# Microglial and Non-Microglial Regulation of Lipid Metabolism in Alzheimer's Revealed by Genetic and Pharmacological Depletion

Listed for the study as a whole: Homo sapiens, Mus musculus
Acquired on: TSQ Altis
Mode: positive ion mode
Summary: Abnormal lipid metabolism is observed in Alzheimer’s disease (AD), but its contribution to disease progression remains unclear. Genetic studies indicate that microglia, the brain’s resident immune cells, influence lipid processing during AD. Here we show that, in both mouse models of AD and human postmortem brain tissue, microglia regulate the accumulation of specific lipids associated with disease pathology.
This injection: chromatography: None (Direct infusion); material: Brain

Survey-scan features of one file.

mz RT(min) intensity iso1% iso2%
955.5 6.38 2.0e5 - -
988.2 6.38 1.8e5 - -
690.0 6.38 1.7e5 - -
967.0 6.38 1.7e5 - -
896.0 6.38 1.7e5 - -
969.1 6.38 1.6e5 - -
924.9 6.38 1.5e5 - -
732.7 6.39 2.5e5 - -
648.9 6.39 2.4e5 - -
628.9 6.39 2.3e5 - -
608.5 6.39 2.0e5 - -
888.9 6.39 1.3e5 - -
928.1 6.41 2.2e5 - -
897.9 6.41 1.9e5 - -
952.3 6.42 2.4e5 - -
892.2 6.42 2.3e5 - -
699.0 6.42 2.3e5 - -
983.6 6.42 2.2e5 - -
989.8 6.42 2.2e5 - -
974.3 6.42 2.1e5 - -
873.1 6.42 2.0e5 - -
909.8 6.42 2.0e5 - -
895.2 6.42 2.0e5 - -
762.9 6.43 2.4e5 - -
871.8 6.43 2.3e5 - -
677.9 6.43 2.0e5 - -
714.8 6.45 2.3e5 - -
758.8 6.45 2.1e5 - -
858.0 6.45 2.1e5 - -
940.3 6.45 1.8e5 - -
699.6 6.46 2.3e5 - -
956.9 6.46 1.8e5 - -
978.1 6.46 1.3e5 - -
727.7 6.47 2.5e5 - -
987.4 6.47 2.5e5 - -
954.5 6.47 2.4e5 - -
641.9 6.47 2.3e5 - -
951.0 6.47 2.0e5 - -
872.1 6.47 1.9e5 - -
883.0 6.49 2.3e5 - -
977.5 6.49 2.2e5 - -
942.9 6.49 2.1e5 - -
633.1 6.49 2.1e5 - -
913.2 6.49 2.0e5 - -
672.6 6.49 1.9e5 - -
837.1 6.49 1.8e5 - -
953.9 6.49 9.2e4 - -
925.5 6.50 2.1e5 - -
959.2 6.50 1.9e5 - -
622.4 6.51 2.3e5 - -
887.5 6.51 2.2e5 - -
626.5 6.51 2.2e5 - -
719.1 6.51 1.9e5 - -
686.1 6.51 1.5e5 - -
911.7 6.53 2.0e5 - -
962.2 6.53 1.9e5 - -
926.9 6.53 1.7e5 - -
705.3 6.54 2.5e5 - -
914.8 6.54 2.3e5 - -
853.9 6.54 1.9e5 - -
917.9 6.54 1.5e5 - -
934.2 6.55 2.1e5 - -
959.8 6.55 2.1e5 - -
998.8 6.55 1.9e5 - -
610.9 6.57 2.5e5 - -
647.1 6.57 2.5e5 - -
716.7 6.57 2.4e5 - -
687.0 6.57 2.4e5 - -
956.5 6.57 2.3e5 - -
974.8 6.57 2.2e5 - -
674.0 6.57 2.1e5 - -
674.9 6.57 2.0e5 - -
823.8 6.58 2.3e5 - -
677.4 6.58 1.9e5 - -
986.5 6.59 2.5e5 - -
661.1 6.59 2.2e5 - -
885.8 6.59 2.1e5 - -
932.9 6.59 2.1e5 - -
718.5 6.59 2.0e5 - -
712.9 6.59 1.8e5 - -
877.9 6.59 1.8e5 - -
942.1 6.59 1.7e5 - -
729.4 6.61 2.4e5 - -
884.4 6.61 2.4e5 - -
633.9 6.61 2.3e5 - -
864.8 6.61 2.1e5 - -
628.1 6.61 1.9e5 - -
958.2 6.62 1.9e5 - -
719.3 6.62 1.9e5 - -
894.9 6.62 1.7e5 - -
658.9 6.63 2.2e5 - -
632.8 6.63 2.2e5 - -
665.0 6.63 1.9e5 - -
954.6 6.63 1.6e5 - -
863.0 6.63 1.6e5 - -
915.9 6.63 1.3e5 - -
664.1 6.63 1.0e5 - -
746.9 6.65 2.5e5 - -
927.3 6.65 2.1e5 - -
643.4 6.65 2.0e5 - -
912.0 6.65 1.6e5 - -
961.0 6.65 1.3e5 - -
939.8 6.65 1.3e5 - -
920.1 6.66 2.2e5 - -
660.8 6.67 2.1e5 - -
875.2 6.67 1.9e5 - -
868.9 6.69 2.1e5 - -
991.0 6.69 2.0e5 - -
699.9 6.70 2.2e5 - -
876.1 6.70 2.0e5 81 -
985.1 6.70 1.8e5 - -
744.0 6.71 2.4e5 - -
640.0 6.71 2.3e5 - -
935.5 6.71 2.1e5 - -
830.8 6.71 2.1e5 - -
902.2 6.73 2.5e5 - -
951.5 6.73 2.4e5 - -
874.0 6.73 1.8e5 - -
624.7 6.73 1.7e5 - -
973.1 6.73 1.7e5 - -
866.3 6.74 2.4e5 - -
994.2 6.74 1.8e5 - -
956.1 6.74 1.5e5 - -
903.2 6.75 2.4e5 - -
904.0 6.75 2.3e5 56 -
908.8 6.75 2.3e5 - -
968.6 6.75 2.1e5 - -
611.1 6.75 2.1e5 - -
991.8 6.75 1.9e5 - -
970.1 6.75 1.9e5 78 -
997.4 6.75 1.6e5 - -
864.8 6.75 1.5e5 - -
646.7 6.77 2.5e5 - -
689.8 6.77 2.2e5 - -
703.8 6.77 2.1e5 - -
918.3 6.77 1.9e5 - -
858.8 6.78 2.1e5 - -
973.9 6.78 1.6e5 - -
926.9 6.78 1.5e5 - -
950.6 6.79 2.5e5 - -
900.1 6.79 2.5e5 - -
843.2 6.79 2.2e5 - -
618.2 6.79 2.1e5 - -
684.1 6.79 1.7e5 - -
969.2 6.79 1.5e5 - -
605.0 6.81 2.3e5 - -
892.0 6.82 2.6e5 - -
654.7 6.82 2.1e5 - -
653.8 6.82 2.1e5 - -
889.3 6.82 1.9e5 - -
929.2 6.82 1.1e5 - -
968.3 6.83 1.8e5 - -
658.3 6.85 2.3e5 - -
626.0 6.85 2.1e5 - -
859.1 6.86 2.4e5 81 -
668.9 6.86 2.3e5 - -
619.2 6.86 2.1e5 - -
671.0 6.87 2.4e5 - -
888.9 6.87 2.0e5 - -
646.8 6.89 2.2e5 - -
660.0 6.89 2.0e5 - -
708.9 6.89 1.9e5 - -
959.1 6.89 1.6e5 - -
918.0 6.89 1.1e5 - -
872.3 6.90 1.8e5 - -
647.9 6.91 2.1e5 - -
961.9 6.91 1.9e5 - -
960.1 6.93 1.8e5 - -
615.7 6.94 2.4e5 - -
